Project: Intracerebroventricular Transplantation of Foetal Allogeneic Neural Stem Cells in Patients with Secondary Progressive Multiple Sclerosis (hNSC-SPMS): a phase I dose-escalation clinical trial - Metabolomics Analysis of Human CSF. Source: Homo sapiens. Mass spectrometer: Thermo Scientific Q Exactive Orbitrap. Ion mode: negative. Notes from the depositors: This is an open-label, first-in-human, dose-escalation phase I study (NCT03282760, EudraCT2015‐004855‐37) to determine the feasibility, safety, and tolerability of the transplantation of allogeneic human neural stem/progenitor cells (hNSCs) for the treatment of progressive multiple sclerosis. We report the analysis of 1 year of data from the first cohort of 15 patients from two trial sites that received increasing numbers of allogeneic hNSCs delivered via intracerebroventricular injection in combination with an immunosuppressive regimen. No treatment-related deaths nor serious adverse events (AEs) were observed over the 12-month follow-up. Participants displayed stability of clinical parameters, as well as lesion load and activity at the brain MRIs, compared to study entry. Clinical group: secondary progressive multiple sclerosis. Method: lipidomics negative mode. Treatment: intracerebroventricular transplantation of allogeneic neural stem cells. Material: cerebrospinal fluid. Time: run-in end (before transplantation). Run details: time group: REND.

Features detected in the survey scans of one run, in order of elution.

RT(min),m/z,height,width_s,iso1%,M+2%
0.05,182.1010,7.2e3,2,-,-
0.05,201.1130,7.0e3,7,-,-
0.06,192.8820,8.9e3,6,-,-
0.06,200.1733,7.8e3,6,-,-
0.06,133.0759,7.6e3,5,-,-
0.06,149.0598,7.4e3,6,-,-
0.07,213.0777,7.0e3,2,-,-
0.08,150.0744,9.8e3,7,-,-
0.08,161.9127,7.7e3,3,-,-
0.09,163.0504,7.7e3,4,-,-
0.09,329.0217,6.0e3,3,-,-
0.10,271.1666,1.0e4,5,-,-
0.10,172.0619,9.5e3,4,-,-
0.10,242.1045,9.4e3,5,-,-
0.10,230.1299,8.4e3,6,-,-
0.10,317.1622,8.3e3,5,-,-
0.10,281.1623,8.0e3,2,-,-
0.10,160.9346,7.6e3,6,-,-
0.11,258.1250,7.7e3,7,-,-
0.11,316.1780,6.7e3,4,-,-
0.12,192.1024,9.1e3,3,-,-
0.12,250.8671,8.5e3,3,-,-
0.12,214.1891,7.7e3,5,-,-
0.12,290.1625,7.5e3,5,-,-
0.12,181.0612,7.1e3,5,-,-
0.12,269.8614,6.6e3,2,-,-
0.13,226.1560,8.7e3,6,-,-
0.13,272.1409,8.6e3,4,-,-
0.13,194.1180,7.9e3,2,-,-
0.13,324.1933,7.6e3,3,-,-
0.13,218.1044,7.5e3,2,-,-
0.13,237.9928,7.0e3,4,-,-
0.13,148.0870,6.6e3,2,-,-
0.13,210.0881,8.8e3,5,-,-
0.13,282.1826,7.7e3,3,-,-
0.13,210.1326,7.5e3,2,-,-
0.14,256.8203,8.3e3,2,-,-
0.14,191.1014,7.0e3,4,-,-
0.15,255.1717,8.5e3,3,-,-
0.20,684.4973,1.1e5,4,-,-
0.20,735.4661,1.1e5,4,-,-
0.20,823.4031,1.1e5,4,-,-
0.20,195.0505,9.8e4,5,-,-
0.20,260.9795,9.7e4,5,-,-
0.24,213.0014,1.0e5,7,-,-
0.24,606.6017,9.8e4,5,-,-
0.26,436.8020,1.1e5,6,-,-
0.26,544.6228,1.1e5,6,-,-
0.26,376.8970,1.1e5,5,-,-
0.26,630.6450,1.1e5,5,-,-
0.26,278.8301,1.1e5,6,-,-
0.26,194.9850,1.1e5,7,-,-
0.26,242.9187,1.1e5,6,-,-
0.26,282.7783,1.1e5,7,-,-
0.26,390.7971,1.0e5,5,-,-
0.26,324.8533,1.0e5,5,-,-
0.26,794.7353,1.0e5,5,-,-
0.26,474.9963,9.9e4,5,-,-
0.26,772.6882,9.8e4,5,-,-
0.26,666.5577,9.2e4,5,-,-
0.26,710.7347,9.1e4,5,-,-
0.26,532.7559,8.1e4,5,-,-
0.26,508.7114,8.1e4,5,-,-
0.26,424.9861,7.5e4,6,-,-
0.26,367.0270,7.3e4,8,-,-
0.28,536.7753,1.1e5,6,-,-
0.28,370.9452,1.1e5,6,-,-
0.28,554.7184,1.1e5,7,-,-
0.28,516.7249,1.1e5,5,-,-
0.28,712.6491,1.1e5,5,-,-
0.28,506.9379,1.1e5,9,-,-
0.28,474.7973,1.0e5,6,-,-
0.28,406.9255,1.0e5,9,-,-
0.28,740.7725,1.0e5,6,-,-
0.28,796.7324,1.0e5,5,-,-
0.28,676.7377,1.0e5,5,-,-
0.28,488.9287,9.8e4,9,-,-
0.28,578.8481,9.7e4,6,-,-
0.28,610.5952,9.6e4,5,-,-
0.28,456.7691,8.9e4,6,-,-
0.28,738.6908,8.9e4,6,-,-
0.28,449.0306,8.3e4,7,-,-
0.30,316.8071,1.1e5,9,-,-
0.30,540.7698,1.1e5,6,-,-
0.30,498.8422,1.1e5,6,-,-
0.30,700.7826,1.1e5,6,-,-
0.30,578.7637,1.1e5,6,-,-
0.30,354.9117,8.7e4,5,-,-
0.30,460.8487,8.5e4,9,-,-
0.32,253.0308,1.0e5,10,-,-
0.32,163.0604,9.8e4,5,-,-
0.32,600.9216,9.7e4,5,-,-
0.32,413.0536,8.7e4,6,-,-
0.32,518.9178,8.2e4,5,-,-
0.32,240.9652,7.8e4,6,-,-
0.34,673.0289,1.1e5,5,-,-
0.34,880.9612,1.1e5,5,-,-
0.34,594.9762,1.1e5,8,-,-
0.34,402.8915,1.0e5,6,-,-
0.34,198.8919,1.0e5,6,-,-
0.34,309.0687,1.0e5,10,-,-
0.34,467.0116,9.5e4,4,-,-
0.34,486.8915,9.0e4,5,-,-
0.34,624.8827,8.9e4,5,-,-
0.34,224.9336,8.2e4,6,-,-
0.34,796.8785,8.2e4,5,-,-
0.34,331.0505,8.1e4,6,-,-
0.34,676.9795,8.1e4,5,-,-
0.34,706.8856,7.7e4,5,-,-
0.34,912.9587,7.2e4,5,-,-
0.34,500.9522,6.7e4,5,-,-
0.34,495.0568,6.0e4,5,-,-
0.36,738.9181,1.1e5,4,-,-
0.36,820.9215,1.1e5,4,-,-
0.36,413.0037,1.0e5,7,-,-
0.36,442.9930,1.0e5,5,-,-
0.36,984.9279,9.9e4,4,-,-
0.36,674.9429,9.9e4,4,-,-
0.36,618.9370,9.3e4,6,-,-
0.36,714.8736,8.9e4,4,-,-
0.36,701.0240,8.8e4,4,-,-
0.36,730.9305,8.8e4,4,-,-
0.36,706.9676,8.4e4,5,-,-
0.36,495.0084,8.2e4,7,-,-
0.36,756.9451,8.1e4,4,-,-
0.36,860.9969,8.0e4,4,-,-
0.36,700.9408,7.9e4,5,-,-
0.36,731.0123,7.4e4,4,-,-
0.36,454.9312,6.4e4,5,-,-
0.38,426.9614,1.1e5,5,-,-
0.38,724.9851,9.9e4,5,-,-
0.38,434.9489,9.8e4,4,-,-
0.38,844.9656,9.4e4,4,-,-
0.38,524.9961,9.0e4,5,-,-
0.38,262.9295,8.6e4,5,-,-
0.38,754.9769,8.2e4,5,-,-
0.38,548.9573,7.4e4,3,-,-
0.38,372.9276,7.1e4,6,-,-
0.38,600.9716,7.0e4,4,-,-
0.38,630.9606,6.9e4,4,-,-
0.38,806.9879,6.6e4,4,-,-
0.38,360.9900,6.6e4,6,-,-
0.38,428.9326,6.4e4,5,-,-
0.38,516.9520,6.0e4,4,-,-
0.38,236.1402,5.9e4,83,-,-
0.38,208.1087,5.0e4,47,-,-
0.38,248.9969,4.7e4,6,-,-
0.38,712.9629,4.6e4,4,-,-
0.40,227.0411,1.1e5,6,-,-
0.40,314.9690,1.1e5,5,-,-
0.40,204.9702,8.1e4,4,-,-
0.40,190.0979,7.2e4,69,-,-
0.40,344.9586,6.4e4,5,-,-
0.40,222.1245,6.3e4,69,-,-
0.40,167.0817,6.2e4,130,-,-
0.40,188.0823,5.5e4,57,-,-
0.40,234.1247,4.3e4,69,-,-
0.40,202.0981,4.3e4,55,-,-
0.40,262.9554,3.6e4,3,-,-
0.40,154.0612,3.0e4,8,-,-
0.41,169.0974,5.9e4,115,-,-
0.41,232.9654,5.4e4,4,-,-
0.41,173.1036,4.7e4,10,-,-
0.41,381.0096,4.1e4,13,-,-
0.41,282.9580,3.8e4,5,-,-
0.41,205.1089,3.7e4,54,-,-
0.41,263.0955,3.4e4,11,-,-
0.42,146.0237,4.9e4,5,-,-
0.42,529.0379,3.7e4,7,-,-
0.42,249.0232,2.9e4,2,-,-
0.42,189.0776,2.6e4,39,-,-
0.42,180.0771,2.6e4,41,-,-
0.42,266.1513,2.0e4,42,-,-
0.43,447.0350,1.0e5,11,28,-
0.43,242.1761,5.8e4,5,-,-
0.43,470.9970,2.6e4,3,-,-
0.43,151.0390,2.4e4,4,-,-
0.43,289.1673,1.7e4,41,-,-
0.43,145.0972,4.3e4,11,-,-
0.43,218.0932,2.1e4,43,-,-
0.43,276.9919,2.0e4,12,-,-
0.43,287.1517,1.9e4,52,-,-
0.44,194.0929,3.8e4,44,-,-
0.44,463.0125,3.3e4,8,-,-
0.44,229.1093,3.3e4,45,-,-
0.44,196.1086,2.9e4,49,-,-
0.44,232.1091,2.7e4,60,-,-
0.44,223.1084,2.5e4,50,-,-
0.44,247.1201,2.4e4,39,-,-
0.44,136.0505,1.8e4,45,-,-
0.45,215.0934,2.8e4,37,-,-
0.45,259.0829,2.1e4,6,-,-
0.45,147.0667,1.6e4,36,-,-
0.45,223.3761,1.5e4,5,-,-
0.46,130.0399,3.2e4,76,-,-
0.46,207.1246,1.4e4,37,-,-
0.46,305.0313,5.1e4,8,-,-
0.46,270.0788,1.3e4,4,-,-
0.47,209.0929,1.9e4,55,-,-
0.47,259.1203,1.6e4,43,-,-
0.47,227.0219,1.2e4,16,-,-
0.48,176.0822,6.7e4,58,-,-
0.48,140.0707,6.3e4,46,-,-
0.48,125.0708,2.7e4,57,-,-
0.48,176.9801,2.5e4,8,-,-
0.48,192.0772,2.5e4,49,-,-
0.48,204.9399,1.9e4,48,-,-
0.48,179.1012,1.7e4,43,-,-
0.48,192.9580,1.3e4,4,-,-
0.48,161.0823,1.0e4,22,-,-
0.49,262.1024,3.4e4,11,-,-
0.49,132.0556,3.0e4,53,-,-
0.49,321.1199,2.8e4,8,-,-
0.49,231.1250,2.5e4,48,-,-
0.49,249.1356,2.4e4,55,-,-
0.49,159.0668,2.2e4,42,-,-
0.49,508.1220,1.5e4,39,-,-
0.49,242.1398,1.3e4,4,-,-
0.49,243.1251,2.5e4,56,-,-
0.49,214.0982,2.0e4,44,-,-
0.49,238.1197,1.9e4,40,-,-
0.49,286.9343,1.6e4,25,-,-
0.49,184.1084,1.3e4,42,-,-
0.49,230.1044,1.2e4,38,-,-
0.49,449.0316,1.0e4,2,-,-
0.49,263.1404,9.4e3,3,-,-
0.49,143.0815,9.2e3,3,-,-
0.51,299.0065,5.1e4,23,-,-
0.51,285.0264,2.5e4,22,-,-
0.51,152.9672,2.0e4,11,-,-
0.51,320.9276,1.8e4,7,-,-
0.51,138.0186,1.6e4,7,-,-
0.51,545.0150,1.0e4,4,-,-
0.51,328.9427,9.4e3,3,-,-
0.51,324.9256,2.0e4,6,-,-
0.51,328.9289,1.2e4,3,-,-
0.51,322.9255,1.2e4,4,-,-
0.51,226.0611,9.6e3,3,-,-
0.51,226.1085,9.1e3,3,-,-
0.51,233.1406,9.1e3,2,-,-
0.52,150.9879,5.9e4,8,-,-
0.52,209.0667,4.7e4,10,-,-
0.52,326.9263,3.0e4,6,-,-
0.52,180.1135,2.2e4,43,-,-
0.52,310.9313,2.1e4,7,-,-
0.52,308.9307,1.4e4,5,-,-
0.52,277.0159,1.0e4,3,-,-
0.53,225.0617,9.0e4,9,-,-
0.53,243.0358,2.3e4,8,-,-
0.53,247.0314,1.9e4,5,-,-
0.53,325.9267,1.3e4,5,-,-
0.53,247.0440,1.2e4,3,-,-
0.53,227.0935,1.0e4,31,-,-
0.53,317.0371,1.0e4,14,-,-
0.53,211.0460,9.8e3,2,-,-
0.54,323.9267,1.8e4,7,-,-
0.54,307.9317,1.2e4,6,-,-
0.54,351.0164,1.8e4,18,-,-
0.54,433.0195,1.8e4,15,-,-
0.54,168.0364,1.2e4,6,-,-
0.54,523.0011,1.0e4,3,-,-
0.54,194.1294,8.1e3,3,-,-
0.54,198.0772,8.0e3,2,-,-
0.55,242.0378,3.1e4,8,-,-
0.55,267.1354,1.1e4,34,-,-
0.55,262.1200,9.7e3,7,-,-
0.55,285.1360,8.0e3,7,-,-
0.55,191.1014,7.7e3,6,-,-
0.56,144.1020,9.2e3,5,-,-
0.56,276.1720,9.1e3,4,-,-
0.56,265.1673,8.0e3,4,-,-
0.56,181.0351,3.3e4,13,-,-
0.56,187.0870,1.7e4,59,-,-
0.56,204.0774,1.2e4,37,-,-
0.56,226.0291,1.2e4,6,-,-
0.56,258.1359,1.1e4,34,-,-
0.56,293.1763,9.8e3,4,-,-
0.56,257.1406,8.7e3,4,-,-
0.57,241.1193,1.7e4,40,-,-
0.57,279.1718,1.0e4,7,-,-
0.57,165.0773,9.2e3,30,-,-
0.57,319.1777,8.8e3,4,-,-
0.57,191.1184,8.7e3,18,-,-
0.57,327.1930,7.4e3,3,-,-
0.58,222.0883,9.4e3,13,-,-
0.58,242.1045,7.4e3,4,-,-
0.58,746.1375,9.9e3,13,-,-
0.58,291.1467,9.2e3,6,-,-
0.58,162.0188,8.1e3,6,-,-
0.58,225.1858,7.4e3,2,-,-
0.59,201.9404,1.2e4,38,-,-
0.59,276.1356,1.1e4,33,-,-
0.59,244.1092,1.1e4,16,-,-
0.59,253.1197,8.8e3,3,-,-
0.59,142.0400,8.6e3,8,-,-
0.59,194.0817,8.3e3,4,-,-
0.60,206.9421,8.9e3,16,-,-
0.60,129.0545,8.1e3,5,-,-
0.60,195.1386,8.0e3,5,-,-
0.61,239.2015,7.6e3,2,-,-
0.61,219.0886,1.0e4,5,-,-
0.61,509.1191,1.0e4,6,-,-
0.61,293.1623,9.6e3,24,-,-
0.61,282.1828,8.9e3,4,-,-
0.61,190.0616,7.3e3,2,-,-
0.62,241.0633,1.1e4,11,-,-
0.62,211.1336,1.0e4,9,-,-
0.62,179.9851,9.7e3,6,-,-
0.62,170.0716,9.0e3,26,-,-
0.62,199.0977,8.1e3,5,-,-
0.62,324.1931,7.6e3,3,-,-
0.64,138.0550,2.8e4,61,-,-
0.64,144.0557,1.9e4,40,-,-
0.64,237.1496,1.1e4,5,-,-
0.64,251.1152,7.9e3,4,-,-
0.64,144.1020,7.6e3,4,-,-
0.64,154.1057,7.5e3,4,-,-
0.64,230.1298,7.0e3,6,-,-
0.65,265.1673,1.0e4,6,-,-
0.65,232.9654,7.4e3,6,-,-
0.66,194.0817,9.6e3,11,-,-
0.66,228.1141,9.2e3,5,-,-
0.66,159.1017,7.7e3,6,-,-
0.67,183.0666,9.0e3,19,-,-
0.67,165.0854,8.5e3,5,-,-
0.67,298.1775,6.9e3,5,-,-
0.68,671.0991,9.9e3,3,-,-
0.68,382.9563,8.8e3,11,-,-
0.68,137.0346,9.5e3,26,-,-
0.68,184.1166,8.6e3,34,-,-
0.68,304.1671,8.2e3,6,-,-
0.68,134.0600,8.0e3,15,-,-
0.68,158.0352,7.8e3,8,-,-
0.69,263.1404,1.1e4,17,-,-
0.70,176.0921,1.2e4,31,-,-
0.70,271.2282,1.1e4,12,-,-
0.70,299.1515,8.2e3,3,-,-
0.70,189.1239,8.1e3,9,-,-
0.70,246.1357,8.7e3,19,-,-
0.71,168.9985,8.0e3,6,-,-
0.72,191.1013,7.6e3,7,-,-
0.73,304.1671,8.9e3,5,-,-
0.73,138.0186,6.3e3,6,-,-
0.73,308.1982,7.6e3,6,-,-
0.73,226.1085,6.8e3,3,-,-
0.74,153.1024,7.9e4,46,11,-
0.74,282.1462,1.1e4,33,-,-
0.74,194.1181,8.8e3,2,-,-
0.74,372.0663,6.8e3,7,-,-
0.74,130.0862,6.7e3,5,-,-
0.75,207.0882,1.1e4,33,-,-
0.75,226.1559,9.7e3,7,-,-
0.75,194.1294,9.0e3,14,-,-
0.75,187.1081,8.2e3,9,-,-
0.75,274.1313,8.2e3,6,-,-
0.75,182.1009,7.0e3,5,-,-
0.75,524.1352,6.0e3,4,-,-
0.76,159.8930,8.6e4,49,-,-
0.76,186.0666,9.3e3,10,-,-
0.76,231.1137,8.3e3,2,-,-
0.76,160.8918,9.0e4,47,-,-
0.76,163.0868,7.1e4,48,-,-
0.76,161.8932,5.3e4,50,-,-
0.76,198.0589,4.7e4,8,20,-
0.76,168.1134,1.9e4,55,-,-
0.76,214.1085,8.3e3,11,-,-
0.77,201.0776,1.3e4,39,-,-
0.77,225.1858,9.1e3,5,-,-
0.77,333.1936,8.0e3,2,-,-
0.77,303.1829,7.6e3,6,-,-
0.77,210.0880,7.0e3,4,-,-
0.78,164.8946,5.7e4,42,-,-
0.78,307.1780,8.4e3,3,-,-
0.78,165.0854,8.4e3,20,-,-
0.78,145.0510,1.4e4,44,-,-
0.78,256.1204,1.2e4,29,-,-
0.78,190.0616,7.6e3,8,-,-
0.78,208.0975,7.3e3,4,-,-
0.79,156.8939,7.8e4,51,-,-
0.79,200.1733,9.8e3,16,-,-
0.79,298.1775,9.2e3,3,-,-
0.79,194.8827,8.7e3,24,-,-
0.79,201.1241,8.4e3,5,-,-
0.79,227.0219,7.5e3,3,-,-
0.79,300.1468,6.9e3,3,-,-
0.80,158.8922,5.0e4,51,-,-
0.80,291.1467,9.7e3,12,-,-
0.80,218.1044,9.3e3,11,-,-
0.80,166.9743,9.0e3,26,-,-
0.80,174.0665,3.1e4,56,-,-
0.80,426.0225,1.3e4,35,-,-
0.80,133.0508,8.4e3,2,-,-
0.80,252.8654,8.3e3,3,-,-
0.80,276.1466,7.5e3,5,-,-
0.80,183.1384,7.5e3,3,-,-
0.81,278.1514,1.6e4,40,-,-
0.81,215.1399,7.6e3,9,-,-
0.81,231.1138,7.0e3,3,-,-
0.82,219.0885,1.1e4,22,-,-
0.82,255.1717,1.0e4,36,-,-
